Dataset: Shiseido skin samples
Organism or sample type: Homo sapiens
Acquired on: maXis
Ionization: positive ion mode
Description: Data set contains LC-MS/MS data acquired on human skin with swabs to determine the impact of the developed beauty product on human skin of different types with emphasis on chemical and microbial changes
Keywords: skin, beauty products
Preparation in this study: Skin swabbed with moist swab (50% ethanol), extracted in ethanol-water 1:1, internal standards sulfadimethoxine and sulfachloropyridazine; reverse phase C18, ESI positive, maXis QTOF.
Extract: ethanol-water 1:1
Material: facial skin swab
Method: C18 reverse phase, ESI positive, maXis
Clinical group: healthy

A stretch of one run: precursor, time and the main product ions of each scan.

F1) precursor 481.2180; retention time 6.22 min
481.2135(100)
419.2663(16)
401.2516(10)
375.2396(7)
243.1642(7)
305.2035(6)
287.1849(5)
261.1737(5)
402.2588(5)
376.2534(5)
279.1841(5)
225.1558(4)
420.2719(4)
288.1914(4)
357.2289(3)
331.2092(3)
223.1353(3)
347.2372(2)
97.9684(2)
191.0350(2)
479.6888(2)
277.1663(2)

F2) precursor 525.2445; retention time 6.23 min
525.2428(100)
445.2798(17)
419.2668(11)
375.2505(8)
401.2563(8)
357.2355(7)
331.2175(7)
251.0811(7)
225.1552(6)
261.1779(6)
227.2003(5)
243.1646(5)
287.1904(5)
233.0705(5)
270.1813(5)
207.0516(5)
305.1961(4)
313.1992(4)
219.9022(3)
509.3686(3)
489.3073(3)
449.7546(3)

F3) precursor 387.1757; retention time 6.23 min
369.1600(100)
387.1706(46)
385.2961(14)
172.9454(14)
384.7284(14)
370.1617(13)
371.1779(13)
351.1493(9)
254.1278(9)
365.1687(9)
308.9018(9)
309.8661(9)
328.8656(9)
369.2093(9)
365.7170(8)
190.9506(8)
251.0754(8)
208.9566(7)
366.8687(7)
351.3704(7)
285.0203(7)
374.8774(6)

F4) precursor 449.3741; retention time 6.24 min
449.3677(100)
391.3623(23)
324.3191(15)
446.8553(14)
126.0527(14)
352.8859(10)
281.1734(9)
278.0887(8)
346.3092(8)
172.9408(7)
347.8776(7)
348.3228(7)
365.0014(7)
400.8551(6)
110.0687(6)
414.7126(6)
155.1063(6)
136.0723(6)
196.0837(6)
323.1638(6)
367.1816(6)
447.2314(6)

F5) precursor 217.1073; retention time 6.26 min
217.1060(100)
147.0948(11)
179.0267(9)
206.1036(9)
212.9873(7)
133.0790(6)

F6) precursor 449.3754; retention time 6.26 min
449.3722(100)
346.3037(26)
447.2798(17)
361.8936(14)
126.0967(14)
166.0890(12)
257.8424(12)
317.2109(12)
392.3845(11)
314.8593(11)
403.9961(11)
227.2020(11)
303.8263(11)
324.3310(11)
264.0849(10)
259.0988(9)
430.9841(9)
322.1203(9)
447.3563(9)
447.3954(9)
294.2118(8)
378.3376(8)

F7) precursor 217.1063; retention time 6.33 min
217.1055(100)
149.0149(18)
174.9742(13)
194.0978(11)
198.9611(11)
204.1166(10)
97.0647(9)
95.0905(9)
138.9489(9)
174.1122(8)
123.1252(8)
137.1318(8)
205.1992(8)
185.0441(7)
195.1152(6)
186.8695(4)
118.9712(2)

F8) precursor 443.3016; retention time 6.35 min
443.3000(100)
338.3392(57)
441.4016(12)
401.1702(9)
374.8506(9)
339.3452(9)
271.9303(8)
289.1157(7)
403.8491(7)
246.9405(7)
419.7832(7)
384.1545(7)
411.3334(6)
287.0859(6)
260.9137(6)
410.8300(6)
426.3059(5)
367.1741(5)
129.0620(5)
217.1949(5)
369.2156(5)
432.9396(5)

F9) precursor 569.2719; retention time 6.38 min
569.2673(100)
241.2224(30)
458.8243(22)
489.3142(21)
251.0818(20)
460.8160(18)
263.9184(16)
453.2274(15)
410.8344(15)
177.1142(14)
93.0706(14)
517.1134(14)
404.8052(13)
473.0387(13)
491.0660(13)
539.9692(12)
554.6387(11)
470.4922(11)
244.1674(11)
512.7788(11)
566.3758(11)
418.2975(11)

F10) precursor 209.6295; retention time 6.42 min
131.0006(100)
128.0038(55)
167.0189(52)
198.1218(52)
82.9830(52)
99.1271(52)
149.0147(43)
191.9365(37)
187.1209(35)
168.0302(32)
98.9729(31)
182.0367(31)
146.0117(30)
164.0221(28)
137.0581(17)
182.0874(15)
179.0179(14)

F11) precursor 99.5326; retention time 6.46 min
88.0248(100)
79.0185(48)
97.0291(45)
96.0101(21)

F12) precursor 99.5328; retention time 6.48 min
88.0235(100)
79.0180(60)
97.0308(48)
91.0301(21)

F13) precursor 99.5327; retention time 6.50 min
88.0249(100)
97.0314(35)
82.0118(14)
87.0025(5)

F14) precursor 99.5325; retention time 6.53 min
88.0214(100)
97.0305(59)
79.0226(28)
97.9917(23)
91.0251(9)

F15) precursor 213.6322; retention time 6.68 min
149.0105(100)
167.0212(85)
131.0023(66)
211.1267(52)
193.1157(47)
202.1252(46)
169.1623(27)
95.0878(26)
184.1099(26)
123.1196(24)
98.9720(20)
168.0919(20)
195.0017(18)
169.0349(18)
149.9845(18)
164.9219(17)
190.0429(15)
101.0121(14)
184.9400(14)
81.0723(13)
118.9975(13)
204.1199(13)

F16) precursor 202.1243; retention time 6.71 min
185.0325(100)
176.1054(97)
135.0003(95)
193.1210(95)
97.0636(94)
131.0016(88)
168.0248(72)
149.1316(60)
141.1313(57)
167.0256(53)
194.9513(50)
149.0114(39)

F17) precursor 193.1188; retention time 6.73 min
193.1177(100)
167.0204(97)
177.0984(59)
174.9810(50)
175.9702(49)
182.9322(49)
149.0073(46)
149.1364(46)
169.1645(46)
185.0388(37)
135.1157(35)
131.0018(34)
174.9445(33)
188.9789(33)
135.0542(31)

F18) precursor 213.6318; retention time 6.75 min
131.0019(100)
167.0230(55)
149.0142(47)
202.1197(37)
135.1149(17)
211.1299(17)
169.1526(15)
121.1032(14)
193.1215(14)
112.9898(14)
112.0291(12)
155.1628(12)
119.0062(11)
150.0125(11)
185.0329(11)
168.0988(11)
183.1082(11)
188.0021(10)
91.0531(9)
127.1058(9)
107.0858(8)
151.1388(8)

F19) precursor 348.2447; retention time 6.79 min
311.1871(100)
135.1149(91)
329.1989(76)
308.0748(60)
329.2672(59)
312.1912(58)
254.8878(57)
329.8817(57)
346.1791(56)
230.1348(54)
341.8839(53)
93.0667(47)
206.8802(47)
339.3315(46)
109.0998(46)
269.9222(45)
301.8893(42)
329.0526(42)
193.1183(40)
281.2762(39)
223.0535(38)
318.8766(38)

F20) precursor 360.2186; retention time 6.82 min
360.2153(100)
299.2687(11)
233.0986(10)
221.9223(9)
263.0781(8)
350.8676(8)
167.0651(8)
123.1174(7)
240.1103(7)
237.0669(6)
189.0428(6)
285.1357(6)
117.0561(6)
272.9217(6)
177.1633(5)
190.9572(5)
147.1140(5)
242.1090(5)
351.1258(5)
335.8636(5)
114.1240(5)
323.2264(5)

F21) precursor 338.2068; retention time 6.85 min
338.2021(100)
220.0933(21)
307.1019(20)
254.8761(15)
252.9253(12)
224.1400(12)
211.0887(10)
289.0994(9)
289.9031(9)
244.0567(9)
317.8991(9)
263.1294(8)
290.1743(8)
237.0670(8)
276.9159(8)
310.8666(7)
335.2282(7)
97.1099(6)
294.8809(6)
259.1214(5)
251.0848(5)
154.0562(5)

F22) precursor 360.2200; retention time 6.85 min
360.2148(100)
233.1035(24)
212.1002(16)
219.0558(15)
281.2487(13)
340.1842(11)
351.1371(11)
253.9085(11)
308.1073(10)
99.0445(9)
167.0684(9)
268.8810(9)
149.1311(9)
320.8757(9)
232.8567(9)
235.8980(9)
338.8928(9)
297.1753(8)
242.1105(8)
245.0700(8)
264.0849(8)
312.8721(8)

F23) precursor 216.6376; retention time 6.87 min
95.0872(100)
205.1294(94)
197.1147(55)
149.0288(53)
149.0144(51)
213.0791(49)
215.0816(48)
196.1192(43)
109.1035(42)
195.0710(39)
215.1231(38)
170.0113(34)
193.1952(33)
167.0183(30)
107.0829(27)
193.0557(17)

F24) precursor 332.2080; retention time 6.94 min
255.2306(100)
251.0756(78)
189.0808(70)
277.0929(56)
321.1935(52)
189.0461(51)
167.0605(45)
321.1337(43)
292.9092(42)
235.0884(37)
162.0742(33)
283.2597(33)
197.1184(32)
285.1698(32)
313.0182(31)
282.9970(31)
269.2403(28)
313.2758(28)
245.0675(27)
310.9120(27)
233.0112(27)
233.0613(26)

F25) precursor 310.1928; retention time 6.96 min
310.1889(100)
255.2257(24)
205.0912(22)
251.0776(21)
269.2527(17)
303.1877(15)
152.0571(15)
187.9125(14)
271.0189(14)
267.1977(13)
234.8955(13)
160.0606(12)
306.0407(12)
301.9810(12)
196.9121(11)
189.1167(11)
277.0983(10)
233.8991(10)
287.1542(10)
277.9111(10)
290.8909(9)
256.2299(9)

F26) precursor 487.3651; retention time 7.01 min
487.3585(100)
485.1132(13)
310.9082(4)
485.0413(3)
428.2286(3)
467.2197(3)
423.3042(3)
139.1171(3)
399.2397(3)
203.1019(3)
479.2712(3)
281.9077(3)
466.2369(3)
377.7100(3)
293.2095(3)
336.8320(3)
337.2094(2)
283.2604(2)
340.8701(2)
157.0885(2)
189.0394(2)
484.3299(2)

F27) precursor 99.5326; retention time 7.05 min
97.0299(100)
88.0259(78)
79.0191(28)
88.0078(25)
82.0161(19)

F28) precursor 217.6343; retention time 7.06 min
149.0110(100)
167.0278(68)
206.1256(57)
131.0024(55)
197.1203(47)
215.1390(43)
95.0900(36)
154.9969(31)
147.9673(30)
107.0841(28)
209.9516(27)
200.9198(26)
112.9923(20)
97.0623(19)
100.9907(13)
207.0488(11)

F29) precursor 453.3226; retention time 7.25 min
453.3163(100)
451.2903(44)
451.7834(31)
439.2556(13)
95.0878(12)
283.2677(11)
295.2669(10)
324.3492(9)
196.0312(9)
435.3619(8)
207.1191(8)
442.2346(8)
415.1915(7)
451.3381(7)
202.9541(7)
306.2215(6)
341.8220(6)
424.2291(6)
433.2215(5)
381.2362(5)
359.2484(4)
433.3736(4)

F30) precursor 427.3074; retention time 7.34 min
427.3028(100)
324.3250(30)
345.2255(28)
306.8748(21)
425.2893(20)
309.2219(18)
376.7774(16)
390.6816(16)
348.8942(15)
233.0705(14)
189.0393(13)
249.1469(12)
425.4555(12)
363.8529(11)
214.8912(10)
289.0376(10)
383.2305(10)
162.9452(9)
247.0836(9)
411.0251(6)
369.0031(6)
369.1077(4)
